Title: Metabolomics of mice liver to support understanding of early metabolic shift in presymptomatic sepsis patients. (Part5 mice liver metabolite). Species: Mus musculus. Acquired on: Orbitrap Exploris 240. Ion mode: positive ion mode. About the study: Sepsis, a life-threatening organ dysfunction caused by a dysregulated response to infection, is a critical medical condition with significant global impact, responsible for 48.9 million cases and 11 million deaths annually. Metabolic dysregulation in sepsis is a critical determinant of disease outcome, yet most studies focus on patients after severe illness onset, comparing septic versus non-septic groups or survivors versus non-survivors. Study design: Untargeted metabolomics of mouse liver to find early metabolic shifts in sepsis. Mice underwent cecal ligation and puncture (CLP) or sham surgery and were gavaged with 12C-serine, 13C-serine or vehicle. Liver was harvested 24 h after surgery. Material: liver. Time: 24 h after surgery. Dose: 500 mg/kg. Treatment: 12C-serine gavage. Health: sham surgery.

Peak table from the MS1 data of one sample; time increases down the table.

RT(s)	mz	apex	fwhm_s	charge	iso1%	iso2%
381	269.095	2.8e5	3	-	-	-
381	292.129	9.7e5	3	-	-	-
381	573.813	9.1e5	3	2	63	-
381	678.339	8.1e5	3	2	81	-
381	464.196	7.7e5	3	-	-	-
381	659.385	5.5e5	2	-	-	-
381	372.213	4.6e5	3	-	-	-
381	694.904	3.8e5	3	-	-	-
381	321.192	2.9e5	3	-	-	-
381	172.133	2.7e5	3	-	-	-
381	418.265	2.4e5	3	-	-	-
381	570.307	2.3e5	3	-	-	-
381	199.144	2.1e5	5	-	-	-
382	537.327	1.5e6	3	2	56	-
382	441.264	1.4e6	3	2	55	-
382	327.201	1.2e6	3	-	-	-
382	628.091	1.1e6	3	-	-	-
382	696.373	1.0e6	3	3	118	-
382	467.734	9.5e5	3	2	49	-
382	436.237	9.2e5	3	2	56	-
382	452.255	8.9e5	3	2	41	-
382	836.117	8.0e5	3	3	152	-
382	731.393	6.1e5	3	3	117	-
382	631.094	6.1e5	3	-	-	-
382	638.592	5.9e5	3	2	54	-
382	568.322	5.5e5	2	2	58	-
382	489.947	5.3e5	3	3	73	-
382	630.843	5.2e5	2	2	95	-
382	638.342	4.4e5	3	2	106	-
382	653.354	4.3e5	3	-	-	-
382	187.108	4.0e5	3	-	-	-
382	364.700	4.0e5	3	-	-	-
382	726.894	3.7e5	3	2	79	-
382	503.325	3.2e5	2	-	-	-
382	623.073	3.2e5	3	-	-	-
382	806.913	2.7e5	3	2	86	-
382	590.334	2.6e5	3	3	107	-
382	393.213	2.4e5	3	-	-	-
382	622.823	2.4e5	3	-	-	-
382	550.315	2.1e5	5	-	-	-
382	396.213	2.0e5	3	-	-	-
382	395.726	2.0e5	3	-	-	-
382	841.460	1.5e5	4	-	-	-
383	565.305	1.4e6	3	3	89	-
383	691.353	9.2e5	3	-	-	-
383	522.291	6.6e5	3	3	76	-
383	507.267	6.0e5	3	-	-	-
383	608.339	5.9e5	3	-	-	-
383	617.388	5.8e5	2	-	-	-
383	659.605	5.0e5	3	-	-	-
383	389.559	4.8e5	3	3	69	-
383	319.140	4.5e5	3	-	-	-
383	583.835	4.3e5	3	-	-	-
383	261.127	3.6e5	5	-	-	-
383	287.137	3.5e5	3	-	-	-
383	595.006	3.1e5	2	3	111	-
383	659.353	2.7e5	4	-	-	-
383	492.288	2.3e5	2	-	-	-
383	386.738	2.0e5	3	-	-	-
383	424.231	1.8e5	3	-	-	-
383	708.396	1.5e5	4	-	-	-
383	656.353	1.4e5	3	-	-	-
383	540.663	1.7e6	3	3	93	-
383	272.186	9.1e5	3	-	-	-
383	632.304	8.7e5	3	-	-	-
383	329.150	8.6e5	3	-	-	-
383	333.156	7.8e5	3	-	-	-
383	516.319	7.0e5	3	3	70	-
383	645.349	6.5e5	3	2	46	-
383	422.269	6.4e5	3	2	41	-
383	128.131	5.9e5	3	-	-	-
383	810.491	4.2e5	3	2	85	-
383	416.213	3.7e5	3	-	-	-
383	645.098	3.6e5	3	-	-	-
383	253.164	3.6e5	4	-	-	-
383	511.630	2.7e5	6	3	93	-
383	531.803	2.0e5	5	-	-	-
383	187.146	1.9e5	4	-	-	-
383	102.091	1.6e5	7	-	-	-
384	576.827	9.2e5	3	2	66	-
384	379.221	8.7e5	3	-	-	-
384	384.887	7.0e5	3	3	59	-
384	591.326	6.8e5	3	-	-	-
384	532.779	4.5e5	3	2	49	-
384	784.690	3.9e5	3	2	66	-
384	756.082	3.6e5	3	3	125	-
384	397.256	3.5e5	3	-	-	-
384	672.377	3.0e5	3	-	-	-
384	627.953	2.8e5	3	-	-	-
384	784.440	2.5e5	3	2	128	-
384	421.281	2.4e5	4	-	-	-
384	647.367	1.8e5	3	-	-	-
385	276.134	7.7e5	3	-	-	-
385	672.710	6.6e5	3	-	-	-
385	620.892	6.1e5	3	-	-	-
385	163.075	5.9e5	3	-	-	-
385	672.544	5.9e5	3	3	102	-
385	786.644	5.4e5	3	-	-	-
385	202.084	5.3e5	3	-	-	-
385	620.641	5.2e5	3	-	-	-
385	787.045	4.1e5	3	-	-	-
385	507.788	4.0e5	3	2	39	-
385	806.851	4.0e5	3	-	-	-
385	807.052	3.5e5	3	-	-	-
385	673.046	2.7e5	3	-	-	-
385	660.023	2.6e5	3	3	66	-
385	538.283	1.9e5	5	-	-	-
385	806.650	1.9e5	3	-	-	-
385	807.453	1.9e5	3	-	-	-
385	485.810	3.4e5	3	-	-	-
385	301.119	3.4e5	3	-	-	-
385	807.254	3.3e5	3	-	-	-
385	328.127	2.7e5	3	-	-	-
385	512.944	2.5e5	3	3	99	-
385	745.430	2.1e5	3	-	-	-
385	650.859	2.0e5	3	2	66	-
385	581.833	1.8e5	3	-	-	-
386	482.764	1.2e6	3	2	57	-
386	524.598	8.7e5	3	3	88	-
386	691.865	7.1e5	3	2	74	-
386	402.233	6.0e5	3	-	-	-
386	69.045	5.6e5	159	-	-	-
386	741.920	4.3e5	3	-	-	-
386	366.202	4.0e5	5	-	-	-
386	428.736	3.1e5	3	-	-	-
386	532.280	3.1e5	4	-	-	-
386	388.184	2.8e5	3	-	-	-
386	459.246	1.9e5	3	-	-	-
387	701.912	1.0e6	3	2	64	-
387	105.033	1.0e6	3	-	-	-
387	613.331	1.0e6	3	2	56	-
387	632.011	9.8e5	3	3	102	-
387	742.421	9.7e5	3	1	35	-
387	180.065	8.8e5	3	-	-	-
387	780.947	6.2e5	3	2	71	-
387	491.254	5.5e5	3	-	-	-
387	371.714	5.3e5	3	-	-	-
387	703.128	4.7e5	3	-	-	-
387	641.002	4.4e5	3	3	101	-
387	703.380	3.1e5	3	-	-	-
387	474.260	2.8e5	3	-	-	-
387	474.511	2.8e5	3	-	-	-
387	786.394	2.7e5	3	2	95	-
387	712.903	2.5e5	3	-	-	-
387	778.926	2.4e5	3	-	-	-
387	684.377	2.4e5	3	-	-	-
387	589.984	2.2e5	3	-	-	-
387	703.629	1.9e5	3	-	-	-
387	579.323	1.7e5	4	-	-	-
387	281.150	1.3e6	3	-	-	-
387	202.107	8.9e5	3	-	-	-
387	216.123	8.6e5	3	-	-	-
387	724.379	6.4e5	3	-	-	-
387	529.269	6.4e5	3	3	83	-
387	564.343	6.4e5	3	3	93	-
387	272.089	6.0e5	3	-	-	-
387	724.630	5.7e5	3	-	-	-
387	686.390	5.2e5	3	2	77	-
387	557.322	5.0e5	3	2	51	-
387	512.300	4.8e5	4	3	92	-
387	390.203	3.9e5	3	-	-	-
387	334.140	3.2e5	3	-	-	-
387	774.966	2.8e5	3	-	-	-
387	507.227	2.3e5	3	-	-	-
387	583.879	1.9e5	5	-	-	-
388	733.902	9.2e5	3	2	92	-
388	701.044	9.1e5	3	3	110	-
388	706.386	8.0e5	3	2	72	-
388	354.200	7.7e5	3	-	-	-
388	215.139	5.6e5	3	-	-	-
388	421.256	4.2e5	3	-	-	-
388	316.223	4.0e5	3	-	-	-
388	687.375	2.5e5	4	-	-	-
388	156.102	2.1e5	4	-	-	-
388	568.822	2.1e5	3	-	-	-
388	744.403	2.0e5	5	-	-	-
388	756.396	1.8e5	3	-	-	-
388	623.978	1.5e5	4	-	-	-
389	678.109	1.2e6	3	2	52	-
389	784.083	1.1e6	3	3	133	-
389	658.359	1.0e6	3	2	68	-
389	588.565	9.0e5	2	-	-	-
389	677.859	8.5e5	3	2	132	-
389	588.314	8.2e5	3	2	69	-
389	86.096	7.4e5	3	-	-	-
389	522.794	6.1e5	3	-	-	-
389	359.229	5.6e5	5	-	-	-
389	347.171	4.2e5	3	-	-	-
389	711.900	3.6e5	3	-	-	-
389	696.119	3.0e5	3	-	-	-
389	249.127	1.5e6	3	-	-	-
389	298.116	8.5e5	3	-	-	-
389	117.070	7.6e5	4	-	-	-
389	267.168	7.4e5	3	-	-	-
389	259.108	7.0e5	3	-	-	-
389	205.083	6.0e5	3	-	-	-
389	371.227	5.6e5	3	-	-	-
389	754.892	5.5e5	3	-	-	-
389	545.334	4.1e5	3	3	81	-
389	710.125	3.4e5	3	-	-	-
389	583.377	3.0e5	5	-	-	-
389	827.106	2.9e5	3	-	-	-
389	695.396	2.6e5	6	-	-	-
389	727.633	2.2e5	3	-	-	-
389	910.450	2.0e5	3	-	-	-
389	766.400	1.9e5	5	-	-	-
390	625.843	1.5e6	4	2	66	-
390	285.124	1.3e6	3	-	-	-
390	530.320	1.3e6	3	2	67	-
390	508.612	1.2e6	4	3	87	-
390	492.279	1.1e6	3	1	21	-
390	536.299	1.1e6	3	2	47	-
390	104.053	8.4e5	3	-	-	-
390	420.256	7.8e5	3	-	-	-
390	420.005	7.7e5	3	2	59	-
390	417.564	7.7e5	3	3	78	-
390	691.557	5.3e5	3	-	-	-
390	554.644	5.1e5	3	-	-	-
390	488.947	4.4e5	3	-	-	-
390	385.714	3.8e5	3	-	-	-
390	652.063	3.7e5	3	-	-	-
390	691.391	3.5e5	3	-	-	-
390	633.819	3.3e5	3	-	-	-
390	316.127	3.1e5	3	-	-	-
390	555.311	2.8e5	3	-	-	-
390	611.649	2.3e5	3	3	140	-
390	407.229	2.2e5	5	-	-	-
390	567.333	1.6e5	3	-	-	-
390	723.374	1.5e5	7	-	-	-
390	620.582	1.5e5	3	-	-	-
391	492.817	1.1e6	3	2	63	-
391	478.319	9.0e5	3	2	53	-
391	317.147	8.5e5	4	-	-	-
391	773.406	7.4e5	3	-	-	-
391	569.377	7.1e5	3	-	-	-
391	823.109	5.5e5	2	3	76	-
391	726.763	5.0e5	3	3	151	-
391	651.812	2.9e5	4	2	126	-
391	829.467	2.7e5	3	-	-	-
391	196.097	2.5e5	4	-	-	-
391	309.145	1.3e6	3	-	-	-
391	387.260	1.3e6	5	-	-	-
391	787.954	1.1e6	3	2	94	-
391	586.831	1.0e6	3	2	61	-
391	626.811	7.1e5	4	2	87	-
391	401.287	6.1e5	3	-	-	-
391	166.086	5.8e5	3	-	-	-
391	72.081	5.2e5	3	-	-	-
391	769.798	4.9e5	2	-	-	-
391	446.260	4.6e5	3	-	-	-
391	409.242	3.1e5	5	-	-	-
391	187.108	2.4e5	3	-	-	-
391	750.977	2.1e5	3	-	-	-
391	414.248	1.9e5	3	-	-	-
391	676.384	1.8e5	4	-	-	-
392	711.891	1.2e6	3	2	83	-
392	789.938	1.1e6	3	2	107	-
392	579.980	8.1e5	3	3	82	-
392	484.275	7.7e5	3	3	69	-
392	725.910	6.5e5	3	2	68	-
392	174.149	5.7e5	3	-	-	-
392	673.357	4.0e5	3	-	-	-
392	577.310	4.0e5	3	-	-	-
392	418.209	3.8e5	3	3	67	-
392	638.134	3.7e5	2	-	-	-
392	636.688	3.0e5	5	3	78	-
392	671.381	2.7e5	3	-	-	-
392	579.286	2.6e5	3	-	-	-
392	694.374	2.5e5	3	-	-	-
392	288.192	2.4e5	3	-	-	-
392	798.947	1.8e5	3	2	92	-
392	534.288	1.7e5	8	-	-	-
392	802.452	1.7e5	5	-	-	-
392	876.183	1.7e5	3	-	-	-
392	185.128	1.6e5	3	-	-	-
393	491.250	1.5e6	3	1	26	-
393	765.386	8.8e5	3	-	-	-
393	765.586	5.3e5	3	-	-	-
393	765.186	5.2e5	3	-	-	-
393	386.719	5.1e5	3	-	-	-
393	638.386	4.1e5	3	-	-	-
393	366.202	4.0e5	3	-	-	-
393	572.864	3.9e5	3	-	-	-
393	622.855	3.8e5	3	-	-	-
393	682.380	3.6e5	3	1	44	-
393	702.875	3.6e5	2	-	-	-
393	765.788	3.3e5	3	-	-	-
393	388.185	3.1e5	3	-	-	-
393	360.213	3.0e5	3	-	-	-
393	665.015	2.8e5	5	3	107	-
393	850.846	2.6e5	3	-	-	-
393	501.246	2.4e5	7	-	-	-
393	619.955	2.3e5	3	-	-	-
393	619.552	1.8e5	3	-	-	-
393	869.968	1.4e5	3	2	148	-
393	463.759	1.4e6	3	2	49	-
393	485.327	9.7e5	3	-	-	-
393	503.325	4.8e5	3	-	-	-
393	421.212	4.6e5	3	-	-	-
393	345.213	4.5e5	4	-	-	-
393	771.408	3.7e5	3	-	-	-
393	690.383	3.4e5	5	-	-	-
393	705.385	3.1e5	3	-	-	-
393	704.714	3.0e5	3	-	-	-
393	794.426	2.9e5	3	-	-	-
393	682.129	2.7e5	3	-	-	-
393	634.317	2.5e5	7	-	-	-
393	639.351	2.4e5	3	-	-	-
393	530.284	2.4e5	3	-	-	-
393	700.900	2.1e5	3	-	-	-
394	478.272	7.3e5	3	-	-	-
394	867.438	6.8e5	3	2	72	-
394	434.947	6.1e5	3	3	77	-
394	867.689	5.8e5	3	-	-	-
394	364.227	4.3e5	3	-	-	-
394	334.177	3.7e5	5	-	-	-
394	575.322	3.4e5	3	-	-	-
394	690.131	3.2e5	3	-	-	-
394	764.458	3.0e5	3	3	104	-
394	689.882	2.2e5	3	-	-	-
394	680.046	1.5e5	3	-	-	-
395	260.161	7.3e5	3	-	-	-
395	651.917	6.5e5	3	2	85	-
395	282.142	6.3e5	3	-	-	-
395	620.840	5.6e5	3	2	85	-
395	273.121	5.0e5	3	-	-	-
395	566.297	4.4e5	3	3	94	-
395	132.102	4.0e5	3	-	-	-
395	573.846	3.1e5	3	-	-	-
395	393.254	2.8e5	3	-	-	-
395	489.773	2.7e5	3	-	-	-
395	332.218	2.3e5	3	-	-	-
395	223.154	2.3e5	12	-	-	-
395	644.352	1.5e5	3	-	-	-
395	371.235	8.6e5	3	-	-	-
395	689.029	6.4e5	3	-	-	-
395	542.799	5.6e5	3	-	-	-
395	769.423	5.5e5	3	-	-	-
395	616.341	5.2e5	4	-	-	-
395	768.391	3.6e5	3	-	-	-
395	767.989	3.5e5	3	-	-	-
395	500.765	3.2e5	3	-	-	-
395	698.039	3.0e5	3	-	-	-
395	516.314	3.0e5	3	-	-	-
395	130.086	2.6e5	8	-	-	-
395	651.706	2.5e5	4	3	127	-
395	921.965	2.4e5	3	-	-	-
395	318.203	2.4e5	3	-	-	-
395	694.719	2.4e5	3	-	-	-
396	796.800	1.6e6	3	-	-	-
396	472.325	1.0e6	3	-	-	-
396	302.208	8.5e5	3	-	-	-
396	514.371	8.4e5	3	-	-	-
396	846.468	8.3e5	3	2	103	-
396	797.401	8.0e5	3	-	-	-
396	644.909	7.7e5	3	2	74	-
396	796.599	7.3e5	3	1	74	-
396	430.275	6.0e5	3	3	74	-
396	612.041	4.9e5	2	-	-	-
396	324.189	4.4e5	4	-	-	-
396	664.334	3.9e5	3	3	92	-
396	822.612	3.5e5	3	-	-	-
396	664.167	3.5e5	3	3	88	-
396	689.361	3.4e5	3	-	-	-
396	749.759	3.4e5	3	-	-	-
396	328.210	3.3e5	2	-	-	-
396	939.180	3.2e5	3	-	-	-
396	171.113	2.7e5	5	-	-	-
396	650.020	2.5e5	4	-	-	-
396	707.645	1.9e5	3	-	-	-
396	630.326	1.8e5	5	-	-	-
396	346.234	1.5e5	6	-	-	-
397	336.192	1.4e6	3	1	20	-
397	497.794	1.0e6	3	2	65	-
397	524.004	8.6e5	3	3	81	-
397	646.320	8.4e5	3	-	-	-
397	296.158	7.5e5	3	-	-	-
397	358.174	7.2e5	3	-	-	-
397	331.989	7.2e5	3	3	80	-
397	257.150	6.8e5	3	-	-	-
397	256.166	6.7e5	3	-	-	-
397	433.748	6.6e5	3	-	-	-
397	607.369	5.2e5	3	3	112	-
397	704.637	4.0e5	3	-	-	-
397	490.287	3.8e5	3	-	-	-
397	503.262	3.0e5	3	-	-	-
397	742.547	2.9e5	3	-	-	-
397	492.268	2.5e5	3	2	65	-
397	775.411	2.5e5	3	-	-	-
397	497.480	2.5e5	3	-	-	-
397	686.134	2.3e5	3	-	-	-
397	713.391	2.2e5	6	-	-	-
397	771.430	1.9e5	3	-	-	-
397	225.160	1.9e5	3	-	-	-
397	801.196	1.6e5	3	-	-	-
397	401.287	1.3e6	3	-	-	-
397	449.040	1.3e6	3	-	-	-
397	449.441	1.2e6	3	-	-	-
397	580.070	1.1e6	3	-	-	-
397	709.386	8.9e5	3	3	112	-
